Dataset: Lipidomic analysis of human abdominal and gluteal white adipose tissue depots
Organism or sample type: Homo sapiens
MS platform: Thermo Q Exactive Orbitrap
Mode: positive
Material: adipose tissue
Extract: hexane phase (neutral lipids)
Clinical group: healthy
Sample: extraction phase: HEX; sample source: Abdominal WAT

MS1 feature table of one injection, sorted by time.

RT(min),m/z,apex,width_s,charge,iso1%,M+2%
7.57,587.3357,6.3e4,19,-,-,-
7.57,371.3274,6.0e4,93,-,-,-
7.57,580.4177,6.0e4,24,-,-,-
7.62,449.3534,1.3e6,40,-,-,-
7.62,915.6688,6.7e5,11,1,58,-
7.62,307.1907,4.6e5,11,-,-,-
7.62,649.4026,4.2e5,11,-,-,-
7.62,425.3633,3.5e5,43,1,28,-
7.62,520.4367,1.8e5,13,-,-,-
7.62,492.4427,1.0e5,29,-,-,-
7.62,966.7975,9.0e4,11,-,-,-
7.62,426.8422,8.5e4,310,-,-,-
7.62,674.4122,8.4e4,350,-,-,-
7.62,513.4191,6.9e4,19,-,-,-
7.62,768.7079,6.4e4,166,-,-,-
7.62,253.1802,6.4e4,21,-,-,-
7.62,514.4096,5.6e4,27,-,-,-
7.62,280.8381,5.4e4,37,-,-,-
7.66,506.4214,1.4e6,29,1,33,6
7.66,306.8521,1.7e5,591,-,-,-
7.66,929.6846,1.6e5,11,-,-,-
7.66,352.3577,1.2e5,32,-,-,-
7.66,644.4940,7.2e4,66,-,-,-
7.66,628.4986,6.3e4,35,-,-,-
7.66,363.2531,5.1e4,21,-,-,-
7.66,368.2203,5.0e4,32,-,-,-
7.71,499.0798,7.3e4,283,-,-,-
7.71,353.2686,5.0e4,16,-,-,-
7.71,327.2018,4.7e4,27,-,-,-
7.71,790.5893,4.4e4,48,-,-,-
7.75,499.3193,6.1e5,32,1,34,-
7.75,470.4207,1.3e5,53,-,-,-
7.75,465.3791,7.8e4,13,-,-,-
7.75,463.3200,6.9e4,16,-,-,-
7.75,386.8787,5.2e4,29,-,-,-
7.75,725.6122,4.8e4,16,-,-,-
7.80,836.7697,6.5e4,66,-,-,-
7.80,412.8536,5.5e4,48,-,-,-
7.80,504.3215,4.2e4,19,-,-,-
7.84,540.4270,4.0e5,27,1,38,-
7.84,545.3821,7.3e4,19,-,-,-
7.84,510.3904,6.8e4,37,-,-,-
7.84,601.9420,6.0e4,48,-,-,-
7.84,295.2121,6.0e4,147,-,-,-
7.84,318.8912,5.2e4,21,-,-,-
7.88,433.3658,2.8e5,11,-,-,-
7.88,411.3840,1.5e5,11,-,-,-
7.88,836.7355,6.7e4,32,-,-,-
7.88,557.9157,5.7e4,21,-,-,-
7.88,306.2428,5.0e4,21,-,-,-
7.88,792.7088,4.9e4,19,-,-,-
7.93,417.8035,8.2e4,211,-,-,-
7.93,660.4864,7.4e4,160,-,-,-
7.93,611.5455,6.0e4,139,-,-,-
7.93,439.8726,5.7e4,117,-,-,-
7.93,666.4528,5.5e4,16,-,-,-
7.93,285.2428,5.2e4,27,-,-,-
7.97,452.4107,3.5e5,11,-,-,-
7.97,530.4423,3.1e5,27,1,38,-
7.97,558.4737,8.9e4,29,-,-,-
7.97,516.3877,5.9e4,13,-,-,-
7.97,748.0364,5.4e4,37,-,-,-
7.97,378.9010,5.4e4,21,-,-,-
7.97,527.3694,5.0e4,19,-,-,-
7.97,865.7692,4.8e4,27,-,-,-
8.02,850.2522,8.6e5,13,1,81,67
8.02,355.2846,6.1e5,27,1,23,-
8.02,694.4603,5.2e5,11,1,42,-
8.02,911.6598,7.0e4,16,-,-,-
8.02,409.2720,6.2e4,67,-,-,-
8.02,391.1077,5.8e4,35,-,-,-
8.02,483.8804,5.6e4,35,-,-,-
8.02,316.1546,5.1e4,35,-,-,-
8.02,338.3422,5.0e4,13,-,-,-
8.02,860.6675,5.0e4,29,-,-,-
8.06,546.4891,1.7e5,32,1,43,-
8.06,385.8734,9.5e4,377,-,-,-
8.06,686.1823,7.8e4,13,-,-,-
8.06,558.4023,7.2e4,123,-,-,-
8.06,516.3948,6.4e4,13,-,-,-
8.06,572.4884,5.9e4,13,-,-,-
8.11,536.4683,4.9e5,13,1,36,-
8.11,513.3891,6.9e4,182,-,-,-
8.11,647.3845,5.3e4,48,-,-,-
8.15,626.2165,1.3e6,19,1,56,36
8.15,467.3175,2.8e5,16,-,-,-
8.15,628.4986,5.7e4,134,-,-,-
8.15,522.8538,5.3e4,120,-,-,-
8.15,497.4244,5.0e4,40,-,-,-
8.19,372.1364,1.1e5,465,-,-,-
8.19,505.3526,8.7e4,211,-,-,-
8.19,560.8728,6.1e4,13,-,-,-
8.24,497.3612,2.7e5,32,1,31,-
8.24,475.3791,2.1e5,32,1,32,-
8.24,513.3364,7.3e4,21,-,-,-
8.24,615.4881,6.9e4,230,-,-,-
8.24,513.4197,5.9e4,136,-,-,-
8.28,582.4740,3.4e5,11,-,-,-
8.28,385.2351,5.2e4,83,-,-,-
8.28,284.9105,5.0e4,67,-,-,-
